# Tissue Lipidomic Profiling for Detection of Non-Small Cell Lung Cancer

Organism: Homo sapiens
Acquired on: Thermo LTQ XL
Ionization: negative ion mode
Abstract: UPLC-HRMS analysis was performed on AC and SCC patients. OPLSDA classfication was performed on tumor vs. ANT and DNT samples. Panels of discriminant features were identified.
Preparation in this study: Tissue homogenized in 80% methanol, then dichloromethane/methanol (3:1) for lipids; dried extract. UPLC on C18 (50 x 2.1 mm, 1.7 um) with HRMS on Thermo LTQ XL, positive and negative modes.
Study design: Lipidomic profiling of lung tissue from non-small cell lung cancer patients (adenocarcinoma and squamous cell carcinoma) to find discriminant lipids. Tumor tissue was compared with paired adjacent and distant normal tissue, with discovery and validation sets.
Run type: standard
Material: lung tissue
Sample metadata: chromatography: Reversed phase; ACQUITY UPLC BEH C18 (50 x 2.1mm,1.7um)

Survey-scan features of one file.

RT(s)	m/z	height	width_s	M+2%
733	143.035	4.1e4	25	-
733	201.113	3.4e4	35	-
733	193.087	2.4e4	8	-
733	153.018	2.3e4	12	-
733	221.030	2.3e4	16	-
733	253.020	2.0e4	9	-
735	153.030	3.8e4	172	-
735	306.938	2.9e4	18	-
735	310.090	2.9e4	36	-
735	257.968	2.4e4	9	-
735	186.113	2.3e4	15	-
735	291.034	2.3e4	27	-
735	198.941	2.2e4	11	-
736	341.050	3.6e4	62	-
736	166.014	3.3e4	47	-
736	182.988	2.9e4	39	-
736	167.985	2.6e4	9	-
736	134.894	2.2e4	16	-
736	547.048	2.2e4	19	-
736	369.121	2.2e4	7	-
736	278.093	1.8e4	11	-
737	333.939	3.3e4	22	-
737	230.956	3.1e4	93	-
737	250.965	2.6e4	21	-
737	168.989	2.2e4	9	-
737	221.082	2.2e4	19	-
737	555.118	2.1e4	12	-
738	143.035	5.1e4	15	-
738	387.011	2.7e4	14	-
738	117.054	2.5e4	16	-
738	169.015	1.6e4	12	-
739	295.013	3.8e4	60	-
739	118.029	2.6e4	13	-
739	219.009	1.9e4	5	-
739	213.041	1.8e4	8	-
740	177.019	3.9e4	119	-
740	174.030	3.1e4	70	-
740	196.051	2.9e4	7	-
740	683.226	2.8e4	24	-
740	275.994	2.3e4	9	-
740	507.112	2.3e4	8	-
740	294.954	2.2e4	20	-
740	215.057	2.2e4	14	-
740	327.071	2.2e4	6	-
740	222.042	2.0e4	7	-
740	182.921	1.8e4	18	-
742	360.954	2.8e4	40	-
742	147.030	2.3e4	31	-
742	539.053	1.8e4	13	-
743	161.010	3.7e4	40	-
743	157.040	3.6e4	52	-
743	181.005	2.2e4	22	-
743	372.902	2.1e4	7	-
743	281.105	1.7e4	14	-
744	188.046	4.1e4	173	-
744	442.997	2.9e4	5	-
744	159.056	2.6e4	67	-
744	223.045	2.2e4	11	-
744	210.042	2.1e4	7	-
744	171.056	1.7e4	8	-
745	252.039	3.1e4	20	-
745	225.061	2.8e4	41	-
745	325.956	2.3e4	5	-
745	343.125	2.0e4	22	-
746	216.997	3.9e4	141	-
746	149.023	3.8e4	115	-
746	271.228	3.2e4	41	-
746	255.072	2.8e4	34	-
746	751.214	2.6e4	12	-
746	728.533	2.3e4	27	-
747	279.010	3.6e4	44	-
747	286.970	2.9e4	41	-
747	707.185	2.9e4	18	-
747	342.129	2.7e4	7	-
747	164.895	2.7e4	13	-
747	514.894	2.3e4	25	-
749	607.043	3.3e4	19	-
749	515.058	3.2e4	24	-
749	151.050	2.7e4	36	-
749	170.072	2.5e4	20	-
749	100.932	2.3e4	16	-
749	135.044	2.3e4	26	-
749	255.930	2.2e4	9	-
749	171.102	2.1e4	8	-
750	236.105	3.8e4	72	-
750	427.130	3.1e4	19	-
750	453.087	2.3e4	21	-
750	127.038	2.2e4	13	-
751	153.018	3.4e4	7	-
751	290.040	2.9e4	14	-
751	528.086	2.8e4	48	-
751	700.909	2.6e4	28	-
751	249.115	2.2e4	9	-
752	615.134	3.1e4	21	-
752	167.985	2.2e4	14	-
752	198.078	2.1e4	13	-
753	163.039	3.5e4	84	-
753	251.023	3.0e4	86	-
753	308.041	2.9e4	16	-
753	197.082	2.4e4	6	-
